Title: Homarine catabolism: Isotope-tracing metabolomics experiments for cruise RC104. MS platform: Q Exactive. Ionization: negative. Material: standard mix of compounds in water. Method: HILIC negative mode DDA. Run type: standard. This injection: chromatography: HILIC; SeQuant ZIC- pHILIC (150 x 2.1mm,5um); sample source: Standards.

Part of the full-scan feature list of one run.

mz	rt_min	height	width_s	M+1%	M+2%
62.9992	4.28	1.4e4	15	-	-
298.0034	4.30	2.1e4	21	-	-
100.0391	4.30	1.6e4	28	-	-
129.0546	4.30	1.5e4	35	-	-
474.2857	4.30	1.4e4	13	-	-
211.0668	4.30	1.4e4	19	-	-
137.0346	4.34	1.4e4	16	-	-
265.1573	4.36	1.9e4	73	-	-
269.2485	4.36	1.1e4	16	-	-
215.8371	4.38	6.1e4	36	-	-
212.0255	4.38	1.8e4	82	-	-
192.0247	4.38	1.6e4	10	-	-
101.0344	4.38	1.4e4	13	-	-
105.0446	4.40	5.0e4	11	-	-
211.9117	4.40	4.7e4	16	-	-
118.0399	4.40	3.2e4	11	-	-
133.0508	4.40	2.3e4	20	-	-
228.0696	4.40	2.0e4	43	-	-
96.0555	4.40	2.0e4	9	-	-
147.0667	4.40	1.7e4	10	-	-
108.0555	4.40	1.5e4	13	-	-
337.3306	4.40	1.4e4	17	-	-
437.0869	4.40	1.1e4	11	-	-
92.0241	4.42	5.3e4	11	-	-
86.0235	4.42	5.0e4	8	-	-
120.0555	4.42	4.4e4	8	-	-
212.2373	4.42	4.2e4	13	-	-
65.0132	4.42	4.0e4	10	-	-
145.0510	4.42	3.9e4	14	-	-
150.0663	4.42	2.6e4	9	-	-
122.0348	4.42	2.3e4	7	-	-
420.1044	4.42	1.5e4	18	-	-
159.0662	4.42	1.3e4	16	-	-
121.0508	4.44	2.9e4	10	-	-
136.0505	4.44	2.6e4	17	-	-
121.0395	4.44	1.3e4	7	-	-
123.0188	4.44	1.3e4	18	-	-
152.0319	4.46	4.4e4	20	-	-
148.0506	4.46	2.4e4	11	-	-
95.0238	4.46	1.6e4	11	-	-
114.0184	4.46	1.5e4	28	-	-
108.0203	4.46	1.2e4	11	-	-
212.3629	4.46	1.0e4	13	-	-
300.8702	4.48	3.6e4	27	-	-
211.2796	4.52	4.1e4	14	-	-
201.9787	4.52	1.6e4	13	-	-
315.9121	4.52	1.3e4	6	-	-
94.9125	4.52	1.1e4	14	-	-
94.9734	4.55	1.6e4	31	-	-
160.0143	4.55	1.5e4	25	-	-
181.9922	4.57	2.6e4	25	-	-
166.0035	4.57	1.5e4	8	-	-
95.9842	4.57	1.2e4	26	-	-
126.8948	4.59	5.3e4	25	-	-
168.0213	4.59	2.8e4	19	-	-
61.0364	4.59	2.7e4	12	-	-
61.0020	4.59	2.5e4	66	-	-
126.8285	4.59	2.1e4	21	-	-
236.1246	4.59	2.0e4	22	-	-
126.9304	4.59	1.7e4	15	-	-
61.9916	4.59	1.6e4	27	-	-
444.6429	4.59	1.6e4	22	-	-
61.9980	4.61	4.9e4	35	-	-
126.8775	4.61	1.8e4	24	-	-
126.9292	4.61	1.5e4	21	-	-
249.9999	4.61	1.2e4	5	-	-
211.8822	4.63	4.7e4	23	-	-
276.7992	4.63	3.5e4	19	-	-
212.1230	4.63	1.9e4	114	-	-
124.0004	4.63	1.9e4	42	-	-
133.9436	4.63	1.6e4	9	-	-
380.7142	4.63	1.2e4	7	-	-
211.2798	4.65	4.6e4	7	-	-
226.8299	4.65	4.5e4	19	-	-
127.2736	4.65	2.4e4	16	-	-
648.2450	4.65	1.5e4	24	-	-
124.0062	4.65	1.4e4	18	-	-
312.8705	4.67	4.6e4	15	-	-
498.8356	4.67	3.8e4	10	-	-
212.1326	4.67	3.0e4	9	-	-
445.6417	4.67	2.7e4	28	-	-
126.5357	4.67	2.6e4	15	-	-
443.6435	4.69	5.9e4	26	-	-
209.9485	4.69	2.7e4	12	-	-
115.0388	4.69	2.0e4	33	-	-
217.8353	4.71	3.3e4	34	-	-
270.8124	4.71	3.2e4	16	-	-
63.9913	4.71	2.4e4	30	-	-
100.0391	4.71	1.9e4	54	-	-
95.0238	4.71	1.6e4	7	-	-
250.9953	4.73	5.1e4	33	-	-
355.0251	4.76	3.7e4	16	-	-
333.0432	4.76	1.8e4	18	-	-
255.0885	4.76	1.8e4	34	-	-
106.9796	4.78	2.8e4	13	-	-
61.0086	4.78	1.4e4	15	-	-
61.0102	4.78	1.4e4	25	-	-
168.0214	4.80	4.8e4	20	-	-
114.9342	4.82	1.3e4	31	-	-
135.0431	4.84	5.2e4	13	-	-
227.9920	4.84	3.8e4	43	-	-
167.0165	4.84	3.8e4	33	-	-
330.0882	4.84	1.3e4	10	-	-
433.1145	4.87	4.5e4	22	-	-
293.9642	4.87	2.3e4	34	-	-
167.0143	4.87	1.9e4	42	-	-
377.0070	4.87	1.6e4	10	-	-
224.8028	4.87	1.4e4	17	-	-
61.0256	4.88	2.7e4	52	-	-
212.1324	4.88	2.6e4	6	-	-
477.1772	4.88	1.3e4	14	-	-
212.0190	4.90	1.6e4	15	-	-
145.0509	4.92	3.2e4	18	-	-
130.0400	4.92	2.0e4	9	-	-
455.0966	4.92	1.9e4	30	-	-
133.0507	4.92	1.8e4	11	-	-
332.0612	4.92	1.7e4	23	-	-
95.0238	4.92	1.5e4	16	-	-
132.0556	4.94	5.9e4	12	-	-
150.0663	4.94	1.7e4	9	-	-
169.0166	4.94	1.7e4	29	-	-
337.3305	4.94	1.3e4	19	-	-
328.0639	4.97	3.4e4	22	-	-
93.0082	4.97	1.3e4	7	-	-
394.0352	4.97	1.2e4	25	-	-
212.1308	4.99	3.3e4	40	-	-
533.1860	4.99	3.0e4	16	-	-
474.2858	4.99	1.6e4	8	-	-
288.0714	5.01	5.7e4	31	-	-
350.0717	5.01	3.3e4	21	-	-
437.0865	5.01	1.8e4	47	-	-
302.0659	5.03	1.7e4	21	-	-
152.0343	5.03	1.4e4	18	-	-
103.0388	5.03	9.7e3	6	-	-
135.0431	5.05	6.4e4	20	-	-
61.0362	5.05	3.8e4	10	-	-
212.3617	5.05	1.2e4	14	-	-
164.0344	5.07	2.0e4	56	-	-
167.0164	5.07	1.6e4	11	-	-
61.0263	5.07	1.1e4	11	-	-
194.9052	5.09	1.7e4	46	-	-
132.8667	5.09	1.2e4	10	-	-
131.0703	5.09	1.0e4	28	-	-
95.9842	5.11	1.1e4	50	-	-
61.0360	5.14	2.8e4	21	-	-
272.0186	5.14	1.2e4	5	-	-
212.1229	5.16	1.6e4	48	-	-
107.9329	5.16	1.6e4	91	-	-
139.9744	5.18	1.9e4	41	-	-
212.0254	5.18	1.8e4	37	-	-
215.9931	5.18	1.5e4	18	-	-
211.0666	5.18	1.4e4	44	-	-
125.8981	5.18	1.3e4	15	-	-
157.0110	5.18	1.2e4	24	-	-
277.1444	5.20	1.0e4	20	-	-
212.8735	5.22	4.8e4	29	-	-
133.0508	5.22	2.1e4	17	-	-
115.0388	5.22	1.8e4	37	-	-
186.0777	5.22	1.5e4	11	-	-
74.9925	5.24	4.9e4	94	-	-
211.2798	5.24	4.5e4	26	-	-
114.9343	5.24	1.2e4	25	-	-
294.9036	5.27	1.6e4	19	-	-
61.0018	5.27	1.2e4	29	-	-
246.9296	5.29	1.2e4	9	-	-
188.9387	5.31	4.3e4	60	-	-
61.0364	5.31	3.2e4	21	-	-
206.0462	5.31	2.3e4	91	-	-
204.9126	5.31	2.1e4	60	-	-
117.0909	5.31	1.5e4	36	-	-
122.9664	5.33	5.8e4	77	-	-
250.0365	5.33	1.6e4	16	-	-
355.1873	5.33	1.4e4	31	-	-
103.0388	5.33	1.0e4	9	-	-
136.0505	5.35	6.2e4	5	-	-
120.0556	5.35	6.2e4	13	-	-
123.0552	5.35	5.9e4	5	-	-
148.0507	5.35	5.9e4	5	-	-
134.0349	5.35	5.7e4	12	-	-
65.0132	5.35	5.7e4	5	-	-
105.0445	5.35	5.5e4	13	-	-
133.0509	5.35	5.4e4	5	-	-
121.0508	5.35	5.4e4	8	-	-
82.0285	5.35	5.3e4	13	-	-
111.0551	5.35	4.8e4	5	-	-
150.0663	5.35	4.6e4	12	-	-
163.0617	5.35	4.5e4	9	-	-
68.0129	5.35	4.2e4	9	-	-
124.0505	5.35	4.1e4	10	-	-
130.0400	5.35	4.1e4	9	-	-
110.0348	5.35	4.0e4	12	-	-
131.0353	5.35	3.8e4	5	-	-
138.0662	5.35	3.8e4	9	-	-
99.0187	5.35	3.7e4	13	-	-
122.0348	5.35	3.6e4	9	-	-
107.0238	5.35	3.6e4	6	-	-
118.0399	5.35	3.3e4	22	-	-
157.0509	5.35	3.0e4	18	-	-
159.0665	5.35	3.0e4	5	-	-
96.0554	5.35	2.9e4	8	-	-
93.0082	5.35	2.9e4	13	-	-
121.0395	5.35	2.6e4	6	-	-
147.0666	5.35	2.5e4	26	-	-
108.0191	5.35	2.3e4	24	-	-
112.0504	5.35	1.9e4	30	-	-
123.0188	5.35	1.7e4	26	-	-
146.0713	5.35	1.6e4	22	-	-
119.0602	5.35	1.6e4	19	-	-
162.0664	5.35	1.1e4	25	-	-
212.3620	5.35	1.0e4	15	-	-
212.0178	5.37	3.2e4	17	-	-
101.9796	5.39	1.5e4	58	-	-
96.9343	5.39	1.4e4	52	-	-
138.0185	5.42	3.8e4	48	-	-
180.9572	5.44	1.9e4	56	-	-
113.0344	5.44	1.4e4	22	-	-
61.0174	5.46	5.2e4	9	-	-
74.0235	5.46	1.2e4	25	-	-
269.2483	5.46	1.1e4	21	-	-
166.9565	5.49	3.2e4	49	-	-
132.8667	5.49	1.6e4	93	-	-
117.0182	5.49	1.1e4	64	-	-
228.9315	5.51	3.2e4	50	-	-
235.9533	5.51	1.7e4	30	-	-
117.0909	5.51	1.3e4	17	-	-
145.0509	5.53	6.2e4	5	-	-
121.0507	5.53	4.2e4	8	-	-
107.0432	5.53	3.9e4	10	-	-
150.0663	5.53	3.3e4	18	-	-
212.0180	5.53	2.9e4	11	-	-
96.9104	5.53	1.3e4	15	-	-
258.9210	5.53	1.1e4	7	-	-
61.9865	5.55	2.3e4	15	-	-
244.9056	5.55	1.3e4	23	-	-
162.9591	5.58	5.3e4	62	-	-
160.9485	5.58	1.7e4	91	-	-
294.9033	5.58	1.1e4	13	-	-
61.0036	5.59	1.2e4	61	-	-
212.3612	5.59	1.1e4	10	-	-
294.1792	5.62	1.7e4	85	-	-
173.9566	5.62	1.0e4	30	-	-
114.9351	5.62	1.0e4	8	-	-
212.0188	5.64	1.9e4	9	-	-
194.9391	5.64	1.6e4	50	-	-
246.9295	5.64	1.1e4	25	-	-
166.0169	5.66	1.8e4	5	-	-
154.9464	5.68	2.3e4	63	-	-
77.9683	5.68	1.4e4	66	-	-
211.0666	5.68	1.3e4	12	-	-
61.0256	5.70	1.7e4	61	-	-
145.0509	5.73	5.4e4	5	-	-
120.0555	5.73	4.6e4	11	-	-
110.0347	5.73	4.1e4	5	-	-
136.0505	5.73	3.5e4	6	-	-
148.0506	5.73	3.1e4	5	-	-
186.0777	5.73	2.2e4	6	-	-
118.0398	5.73	2.2e4	9	-	-
171.0668	5.73	2.1e4	9	-	-
108.0191	5.73	1.7e4	4	-	-
212.1311	5.75	3.2e4	51	-	-
135.0348	5.75	1.3e4	60	-	-
211.2795	5.77	4.0e4	13	-	-
87.0075	5.77	1.3e4	41	-	-
166.0167	5.77	1.2e4	7	-	-
258.9210	5.79	1.0e4	10	-	-
61.0020	5.81	2.0e4	16	-	-
198.9538	5.81	1.4e4	75	-	-
236.1245	5.84	1.8e4	126	-	-
101.0344	5.86	1.0e4	22	-	-
61.9980	5.88	2.5e4	34	-	-
292.1918	5.90	3.5e4	10	-	-
95.9843	5.90	9.9e3	8	-	-
65.0132	5.92	3.9e4	8	-	-
93.0082	5.92	1.4e4	18	-	-
129.0546	5.94	1.8e4	28	-	-
297.1529	5.94	1.7e4	19	-	-
107.0490	5.94	1.5e4	30	-	-
156.0557	5.94	1.2e4	19	-	-
212.3625	5.94	1.1e4	22	-	-
61.0361	5.97	3.2e4	17	-	-
166.0172	5.97	1.2e4	5	-	-
211.7868	5.97	1.1e4	18	-	-
134.8638	5.99	1.1e4	25	-	-
211.2799	6.01	4.3e4	16	-	-
212.0279	6.01	1.2e4	9	-	-
63.9913	6.01	1.1e4	12	-	-
136.0505	6.03	6.5e4	5	-	-
145.0509	6.03	6.2e4	11	-	-
110.0348	6.03	5.3e4	7	-	-
66.0085	6.03	5.0e4	9	-	-
95.0238	6.03	4.9e4	9	-	-
92.0493	6.03	4.1e4	59	-	-
118.0399	6.03	3.0e4	9	-	-
159.0665	6.03	3.0e4	12	-	-
112.0504	6.03	2.7e4	5	-	-
186.0777	6.03	2.1e4	7	-	-
113.0344	6.03	2.0e4	12	-	-
61.0040	6.03	1.3e4	30	-	-
281.9970	6.03	1.2e4	20	-	-
146.0714	6.03	1.2e4	17	-	-
123.0188	6.03	1.1e4	23	-	-
324.9865	6.08	1.2e4	7	-	-
194.0302	6.08	1.1e4	24	-	-
186.0254	6.10	1.6e4	34	-	-
140.0342	6.10	9.9e3	16	-	-
164.0432	6.12	2.0e4	27	-	-
171.1018	6.12	1.5e4	72	-	-
121.0508	6.14	5.6e4	8	-	-
163.0616	6.14	2.5e4	14	-	-
134.0712	6.14	1.7e4	20	-	-
61.0043	6.14	1.6e4	25	-	-
216.0250	6.17	1.8e4	35	-	-
487.1315	6.19	2.3e4	22	-	-
61.0135	6.19	2.2e4	23	-	-
61.0073	6.19	1.1e4	17	-	-
61.0163	6.21	6.1e4	5	-	-
110.0235	6.21	3.5e4	27	-	-
61.0362	6.21	2.8e4	13	-	-
281.0358	6.21	1.7e4	20	-	-
91.0389	6.21	1.1e4	37	-	-
138.0185	6.23	3.6e4	9	-	-
149.0598	6.23	2.3e4	27	-	-
112.0157	6.23	1.8e4	30	-	-
371.0081	6.23	1.2e4	17	-	-
402.0917	6.23	1.2e4	8	-	-
160.9533	6.23	9.9e3	12	-	-
360.1049	6.25	1.7e4	12	-	-
322.9884	6.25	1.7e4	38	-	-
117.0909	6.25	1.2e4	22	-	-
132.0192	6.25	1.1e4	8	-	-
122.9746	6.25	1.1e4	20	-	-
152.0343	6.27	1.9e4	62	-	-
116.0785	6.27	1.3e4	14	-	-
113.0344	6.27	1.3e4	8	-	-
107.0490	6.27	1.2e4	14	-	-
305.0366	6.29	3.3e4	24	-	-
327.0443	6.29	3.1e4	16	-	-
108.0555	6.29	1.8e4	14	-	-
572.1145	6.29	1.1e4	19	-	-
297.1531	6.29	1.1e4	7	-	-
145.0509	6.31	6.2e4	5	-	-
147.0666	6.31	3.9e4	4	-	-
130.0400	6.31	3.7e4	7	-	-
136.0506	6.31	3.3e4	7	-	-
138.0662	6.31	2.4e4	7	-	-
65.9972	6.31	1.7e4	7	-	-
159.0662	6.31	1.6e4	5	-	-
61.0083	6.31	1.4e4	9	-	-
93.0081	6.31	1.2e4	11	-	-
158.0073	6.34	4.9e4	152	-	-
454.1498	6.34	1.2e4	15	-	-
279.0388	6.36	5.2e4	22	-	-
138.0186	6.36	3.3e4	50	-	-
61.0053	6.38	1.7e4	74	-	-
61.0267	6.38	1.4e4	11	-	-
76.9901	6.38	1.2e4	58	-	-
144.0656	6.38	1.1e4	19	-	-
536.1728	6.40	1.5e4	17	-	-
133.9436	6.40	1.3e4	108	-	-
131.0702	6.40	1.3e4	9	-	-
157.0860	6.44	1.8e4	44	-	-
324.9863	6.44	1.6e4	26	-	-
113.0231	6.44	1.4e4	10	-	-
91.9799	6.44	1.0e4	21	-	-
117.0545	6.46	1.9e4	34	-	-
96.9588	6.46	1.6e4	34	-	-
283.0421	6.46	1.3e4	16	-	-
133.0508	6.48	5.9e4	8	-	-
212.0173	6.48	3.6e4	15	-	-
129.0546	6.51	1.6e4	27	-	-
131.0352	6.53	5.3e4	8	-	-
130.0399	6.53	5.3e4	6	-	-
171.0668	6.53	4.4e4	6	-	-
157.0510	6.53	3.6e4	5	-	-
114.0185	6.53	2.3e4	10	-	-
228.9315	6.53	1.6e4	36	-	-
474.2856	6.53	1.1e4	19	-	-
105.0446	6.55	5.9e4	8	-	-
121.0508	6.55	4.9e4	13	-	-
163.0616	6.55	4.3e4	8	-	-
150.0663	6.55	3.9e4	9	-	-
118.0398	6.55	3.9e4	13	-	-
186.0778	6.55	3.8e4	10	-	-
110.0347	6.55	3.6e4	9	-	-
96.0554	6.55	3.5e4	9	-	-
65.9973	6.55	3.3e4	20	-	-
121.0396	6.55	2.6e4	16	-	-
144.0557	6.55	2.5e4	13	-	-
162.0664	6.55	2.2e4	20	-	-
93.0082	6.55	2.1e4	18	-	-
170.0814	6.55	1.7e4	65	-	-
123.0188	6.55	1.5e4	31	-	-
211.2799	6.57	5.0e4	23	-	-
360.1049	6.57	1.1e4	10	-	-
96.9344	6.57	1.0e4	31	-	-
212.2362	6.59	5.4e4	14	-	-
121.0283	6.59	3.9e4	100	-	-
204.9125	6.63	1.2e4	12	-	-
95.0238	6.66	3.1e4	15	-	-
211.0665	6.66	1.4e4	32	-	-
